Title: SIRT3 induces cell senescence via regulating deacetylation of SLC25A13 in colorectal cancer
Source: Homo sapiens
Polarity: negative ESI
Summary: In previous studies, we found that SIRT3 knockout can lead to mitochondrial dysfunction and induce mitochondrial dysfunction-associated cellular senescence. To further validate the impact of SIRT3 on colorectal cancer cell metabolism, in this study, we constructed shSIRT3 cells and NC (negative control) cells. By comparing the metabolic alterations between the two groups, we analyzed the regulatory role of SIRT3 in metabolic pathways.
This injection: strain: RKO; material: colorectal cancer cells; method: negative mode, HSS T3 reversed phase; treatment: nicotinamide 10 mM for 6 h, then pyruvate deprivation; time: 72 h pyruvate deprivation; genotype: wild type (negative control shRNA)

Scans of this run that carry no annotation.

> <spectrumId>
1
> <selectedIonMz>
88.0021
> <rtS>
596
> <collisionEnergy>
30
  59.0120,564
  69.0920,243
  69.0955,409
  71.0120,999
  88.0021,286

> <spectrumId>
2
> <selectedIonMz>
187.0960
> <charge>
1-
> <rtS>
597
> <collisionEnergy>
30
  59.0121,85
  61.9866,160
  79.9554,37
  97.0638,42
  99.9240,114
  99.9472,63
  107.0486,105
  115.9190,75
  116.9265,47
  125.0953,999
  126.0989,66
  141.8663,670
  143.1057,44
  143.9367,35
  159.8770,337
  160.0500,62
  169.0849,38
  187.0959,799

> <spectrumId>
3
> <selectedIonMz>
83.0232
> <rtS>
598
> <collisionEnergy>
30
  82.9523,40
  83.0232,999
  83.0482,6

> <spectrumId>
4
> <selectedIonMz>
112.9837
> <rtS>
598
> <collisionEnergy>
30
  68.9939,999
  69.0327,96
  71.0231,87
  72.0072,60
  85.0275,111
  86.0228,34
  112.9837,35

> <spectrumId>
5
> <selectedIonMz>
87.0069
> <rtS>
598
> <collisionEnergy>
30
  54.6080,17
  55.1984,21
  59.0120,32
  60.8789,18
  68.8595,88
  82.1493,17
  87.0069,999

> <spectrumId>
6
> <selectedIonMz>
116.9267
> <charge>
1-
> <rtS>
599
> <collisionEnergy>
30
  73.0277,115
  74.0228,7
  90.0079,9
  99.0069,10
  99.9239,145
  100.9242,15
  116.9267,999

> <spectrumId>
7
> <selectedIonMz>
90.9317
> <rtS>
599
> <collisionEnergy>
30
  50.0020,83
  64.0175,35
  65.0128,342
  90.9317,999

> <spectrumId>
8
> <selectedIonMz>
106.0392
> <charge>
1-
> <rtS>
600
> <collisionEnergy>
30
  64.0049,22
  64.0175,109
  65.0127,234
  65.9968,31
  106.0392,999

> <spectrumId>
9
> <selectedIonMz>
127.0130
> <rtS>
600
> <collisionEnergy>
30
  58.0280,90
  82.0279,391
  82.0794,56
  84.0436,136
  85.0388,311
  86.0230,114
  100.0387,74
  121.1143,55
  127.0130,999

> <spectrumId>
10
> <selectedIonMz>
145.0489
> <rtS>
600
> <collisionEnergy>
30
  59.0120,55
  74.0228,53
  77.0125,48
  81.0326,61
  81.0439,48
  83.0484,892
  99.0796,165
  100.9318,51
  101.0589,999
  101.9496,195
  102.0329,257
  102.0539,171
  102.9214,63
  115.9187,214
  118.0392,826
  119.0229,91
  119.0423,54
  145.0491,825

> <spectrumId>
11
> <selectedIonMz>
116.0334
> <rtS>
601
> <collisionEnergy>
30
  59.0120,36
  72.0436,35
  73.0277,730
  74.0231,58
  89.0126,73
  90.0079,52
  98.0230,48
  99.0070,78
  99.9239,999
  116.0334,109

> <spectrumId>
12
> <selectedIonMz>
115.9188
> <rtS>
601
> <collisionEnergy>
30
  73.0277,677
  74.0229,68
  89.0125,56
  90.0077,49
  98.0228,35
  99.0069,82
  99.9239,999
  115.9189,981

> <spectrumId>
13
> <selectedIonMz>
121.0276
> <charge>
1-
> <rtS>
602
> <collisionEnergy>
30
  65.9968,8
  66.0331,5
  67.0282,15
  79.0283,13
  93.0327,11
  94.0280,165
  95.0231,6
  108.0196,8
  121.0277,999

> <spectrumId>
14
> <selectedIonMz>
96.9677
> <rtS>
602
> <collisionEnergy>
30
  78.9572,999
  96.9678,166

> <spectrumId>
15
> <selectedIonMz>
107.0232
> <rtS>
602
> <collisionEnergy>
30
  64.0050,121
  65.0127,999
  65.9968,275
  66.0079,43
  66.0160,51
  90.0075,54
  107.0235,247

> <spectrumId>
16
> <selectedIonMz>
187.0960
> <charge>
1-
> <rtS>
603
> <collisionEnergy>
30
  59.0121,67
  61.9866,181
  79.9554,32
  97.0639,42
  99.9239,183
  99.9472,75
  107.0484,102
  115.9189,94
  116.9264,60
  125.0953,999
  126.0987,67
  133.0387,33
  141.8663,819
  143.9370,46
  159.8770,521
  160.0500,47
  169.0854,52
  187.0958,847

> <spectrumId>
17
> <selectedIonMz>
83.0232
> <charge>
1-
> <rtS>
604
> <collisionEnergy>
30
  82.9523,53
  83.0232,999

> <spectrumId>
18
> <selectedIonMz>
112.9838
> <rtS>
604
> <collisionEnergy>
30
  68.9940,999
  69.0328,72
  71.0232,84
  85.0276,54
  112.9834,32

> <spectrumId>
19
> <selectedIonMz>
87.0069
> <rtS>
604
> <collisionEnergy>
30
  50.1628,19
  59.0120,37
  68.8606,108
  87.0069,999

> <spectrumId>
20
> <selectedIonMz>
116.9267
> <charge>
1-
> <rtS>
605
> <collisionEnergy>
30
  73.0277,102
  74.0228,9
  99.0069,11
  99.9239,144
  100.9242,16
  116.9267,999

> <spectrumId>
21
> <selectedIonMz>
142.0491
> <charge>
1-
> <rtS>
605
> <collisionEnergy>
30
  50.9852,33
  54.0123,38
  58.9332,32
  63.0562,38
  92.9523,40
  99.0430,60
  115.0281,54
  142.0490,999

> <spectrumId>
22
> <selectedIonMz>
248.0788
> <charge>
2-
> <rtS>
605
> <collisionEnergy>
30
  61.9865,41
  70.7025,8
  79.9554,7
  99.9240,21
  115.9188,10
  158.9364,8
  176.9920,22
  184.0001,216
  184.5024,48
  191.0074,11
  200.4975,10
  201.8975,7
  248.0788,999

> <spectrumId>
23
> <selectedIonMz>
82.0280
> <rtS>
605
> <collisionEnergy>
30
  55.9999,50
  64.0178,35
  65.9969,56
  67.9996,195
  82.0280,999

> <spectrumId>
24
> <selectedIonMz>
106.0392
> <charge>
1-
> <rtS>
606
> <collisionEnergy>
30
  64.0049,28
  64.0176,103
  65.0128,228
  65.9967,18
  87.9237,7
  106.0392,999

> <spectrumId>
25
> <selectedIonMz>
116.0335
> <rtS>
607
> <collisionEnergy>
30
  73.0277,620
  74.0227,36
  89.0126,44
  90.0079,38
  98.0226,37
  99.0068,68
  99.9239,999
  116.0323,75

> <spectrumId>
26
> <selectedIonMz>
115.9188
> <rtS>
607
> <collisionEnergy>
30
  73.0277,576
  74.0229,61
  89.0126,50
  99.0068,75
  99.9239,999
  115.9189,930

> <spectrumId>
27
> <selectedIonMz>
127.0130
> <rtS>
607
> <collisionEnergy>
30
  68.0405,595
  82.0279,408
  83.0485,83
  84.0436,278
  85.0389,123
  86.0226,85
  100.0388,57
  106.1160,66
  127.0128,999

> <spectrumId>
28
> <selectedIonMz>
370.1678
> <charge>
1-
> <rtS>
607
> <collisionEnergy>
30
  93.0327,173
  156.9947,386
  251.1100,244
  277.0158,67
  283.1362,999
  284.1395,101
  353.0465,33

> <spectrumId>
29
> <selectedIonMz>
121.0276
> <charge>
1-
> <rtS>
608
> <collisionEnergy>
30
  65.9966,5
  67.0283,15
  79.0282,15
  93.0326,11
  94.0280,155
  95.0231,6
  108.0197,10
  121.0276,999

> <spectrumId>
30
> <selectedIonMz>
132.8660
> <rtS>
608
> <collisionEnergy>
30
  65.0128,62
  65.9967,10
  71.0119,20
  81.0440,16
  91.0283,25
  92.0237,69
  106.0392,31
  107.0236,46
  107.0344,248
  115.0019,26
  115.9188,67
  132.8660,999

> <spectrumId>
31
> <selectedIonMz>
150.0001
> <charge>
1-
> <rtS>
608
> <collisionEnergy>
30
  59.0119,20
  65.0128,30
  65.9968,15
  67.0284,40
  71.0119,23
  81.0439,15
  83.0231,33
  89.0224,24
  91.0285,27
  92.9270,15
  107.0485,36
  108.0185,60
  108.0547,40
  109.0388,91
  123.0182,58
  123.0545,19
  136.0146,50
  150.0001,999

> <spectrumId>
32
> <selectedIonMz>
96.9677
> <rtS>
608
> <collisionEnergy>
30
  78.9572,999
  96.9678,174

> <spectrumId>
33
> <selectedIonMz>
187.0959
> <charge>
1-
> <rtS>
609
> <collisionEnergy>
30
  59.0121,103
  61.9866,201
  97.0643,60
  99.9240,170
  99.9473,100
  107.0482,110
  115.9190,94
  116.9268,66
  125.0953,999
  126.0986,71
  133.0388,36
  141.8663,987
  143.1060,38
  143.9374,41
  159.8769,654
  160.0496,78
  169.0852,41
  187.0958,826

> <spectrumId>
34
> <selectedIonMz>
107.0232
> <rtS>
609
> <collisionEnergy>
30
  64.0049,101
  65.0128,999
  65.9968,212
  66.0080,39
  66.0160,53
  90.0078,51
  107.0236,237

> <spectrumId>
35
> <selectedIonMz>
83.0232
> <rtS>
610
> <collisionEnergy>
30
  82.9523,57
  83.0232,999

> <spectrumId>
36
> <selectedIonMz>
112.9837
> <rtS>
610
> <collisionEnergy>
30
  68.9940,999
  69.0326,85
  71.0232,67
  72.0072,33
  85.0275,113
  112.9836,30

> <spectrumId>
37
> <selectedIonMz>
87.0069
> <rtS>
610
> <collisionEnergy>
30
  50.9952,17
  59.0120,39
  71.0644,16
  87.0069,999

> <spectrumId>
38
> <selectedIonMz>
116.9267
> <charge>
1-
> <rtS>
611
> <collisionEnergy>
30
  73.0277,87
  90.0079,6
  99.0069,9
  99.9239,150
  100.9240,18
  116.9266,999

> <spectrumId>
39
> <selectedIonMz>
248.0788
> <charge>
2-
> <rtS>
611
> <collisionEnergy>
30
  61.9866,40
  67.6567,76
  96.8387,21
  99.9236,28
  115.9187,7
  158.9371,18
  176.9915,10
  184.0001,216
  184.5026,53
  191.0080,17
  248.0787,999

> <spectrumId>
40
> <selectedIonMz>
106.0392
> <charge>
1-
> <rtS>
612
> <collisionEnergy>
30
  64.0175,99
  65.0128,203
  65.9967,27
  106.0392,999

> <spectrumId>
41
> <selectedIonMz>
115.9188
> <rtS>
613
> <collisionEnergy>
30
  73.0277,582
  74.0228,65
  88.0386,40
  89.0127,48
  90.0079,35
  99.0068,70
  99.9239,999
  115.9189,904

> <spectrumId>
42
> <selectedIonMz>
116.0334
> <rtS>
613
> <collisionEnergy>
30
  59.0120,34
  73.0277,517
  74.0227,44
  89.0125,38
  90.0079,44
  99.0067,54
  99.9239,999
  116.0323,76

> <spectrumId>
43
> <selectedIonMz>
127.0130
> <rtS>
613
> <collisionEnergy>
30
  82.0280,670
  84.0437,145
  85.0388,389
  85.9996,62
  86.0225,80
  86.9617,60
  127.0129,999

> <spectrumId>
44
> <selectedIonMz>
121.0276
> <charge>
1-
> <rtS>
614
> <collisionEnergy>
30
  61.9866,9
  66.0331,15
  67.0283,15
  79.0283,6
  93.0326,10
  94.0279,168
  95.0232,9
  108.0198,12
  121.0276,999

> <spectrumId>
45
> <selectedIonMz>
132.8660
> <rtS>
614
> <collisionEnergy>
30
  65.0127,36
  65.9969,11
  71.0121,8
  91.0283,19
  92.0121,7
  92.0235,48
  106.0392,22
  107.0235,30
  107.0344,166
  115.0018,21
  115.9190,54
  116.9189,6
  132.8660,999

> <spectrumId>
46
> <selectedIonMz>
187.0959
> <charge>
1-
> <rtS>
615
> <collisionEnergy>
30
  59.0122,63
  61.9866,206
  97.0643,59
  99.9239,161
  99.9472,78
  107.0483,31
  115.9189,104
  116.9265,62
  125.0953,999
  126.0988,60
  141.8663,946
  143.1053,32
  143.9370,47
  159.8770,578
  160.0499,55
  169.0850,40
  187.0959,755

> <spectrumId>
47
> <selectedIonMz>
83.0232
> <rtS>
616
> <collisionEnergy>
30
  67.9997,7
  83.0232,999

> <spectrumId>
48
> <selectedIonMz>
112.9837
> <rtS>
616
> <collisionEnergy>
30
  68.9939,999
  69.0326,67
  71.0232,70
  72.0071,72
  85.0276,100
  112.9838,70

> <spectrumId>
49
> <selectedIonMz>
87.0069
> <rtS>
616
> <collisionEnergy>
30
  59.0119,80
  63.0686,16
  87.0069,999

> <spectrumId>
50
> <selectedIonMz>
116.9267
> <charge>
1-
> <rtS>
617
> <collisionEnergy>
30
  73.0277,94
  74.0231,6
  90.0078,6
  99.0068,10
  99.9239,148
  100.9240,17
  116.9267,999

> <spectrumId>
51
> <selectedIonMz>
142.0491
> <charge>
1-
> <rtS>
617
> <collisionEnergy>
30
  89.0122,35
  99.0432,83
  103.9705,34
  114.0547,34
  115.0282,64
  115.0379,40
  123.9521,36
  142.0491,999

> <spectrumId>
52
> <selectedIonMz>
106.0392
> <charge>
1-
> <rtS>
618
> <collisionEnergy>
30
  64.0050,19
  64.0175,103
  65.0127,255
  65.9967,24
  87.9235,9
  106.0392,999

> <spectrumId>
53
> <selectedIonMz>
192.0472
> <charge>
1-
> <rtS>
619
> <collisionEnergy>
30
  71.9895,56
  74.0052,999
  192.0472,39

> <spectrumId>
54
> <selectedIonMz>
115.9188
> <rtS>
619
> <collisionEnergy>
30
  73.0277,448
  74.0228,39
  89.0127,52
  90.0079,27
  99.0069,43
  99.9239,863
  115.9189,999

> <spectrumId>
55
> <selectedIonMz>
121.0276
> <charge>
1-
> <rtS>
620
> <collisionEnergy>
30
  66.0331,13
  67.0283,14
  79.0282,12
  93.0327,10
  94.0280,170
  95.0231,9
  108.0197,10
  121.0276,999

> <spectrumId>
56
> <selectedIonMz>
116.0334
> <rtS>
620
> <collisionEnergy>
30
  72.0436,34
  73.0277,657
  74.0229,50
  89.0125,38
  90.0078,38
  99.0071,66
  99.9239,999
  116.0336,74

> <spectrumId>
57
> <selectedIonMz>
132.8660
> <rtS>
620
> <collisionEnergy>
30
  65.0128,39
  71.0119,8
  91.0282,16
  92.0123,6
  92.0236,47
  106.0391,29
  107.0237,26
  107.0344,188
  115.0019,20
  115.9188,74
  116.9191,7
  132.8660,999

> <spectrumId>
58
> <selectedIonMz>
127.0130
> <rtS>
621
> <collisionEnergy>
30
  82.0279,542
  84.0434,118
  85.0389,203
  94.9997,105
  127.0128,999

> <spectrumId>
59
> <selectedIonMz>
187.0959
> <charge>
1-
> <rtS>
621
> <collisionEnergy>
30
  59.0121,78
  61.9866,190
  97.0637,47
  99.9240,163
  99.9474,118
  115.9189,108
  116.9268,68
  125.0953,999
  126.0989,60
  141.8663,913
  143.1057,32
  143.9371,47
  159.8770,562
  160.0496,39
  169.0854,41
  187.0959,826

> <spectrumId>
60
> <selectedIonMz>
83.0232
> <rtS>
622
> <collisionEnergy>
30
  67.9997,11
  83.0232,999
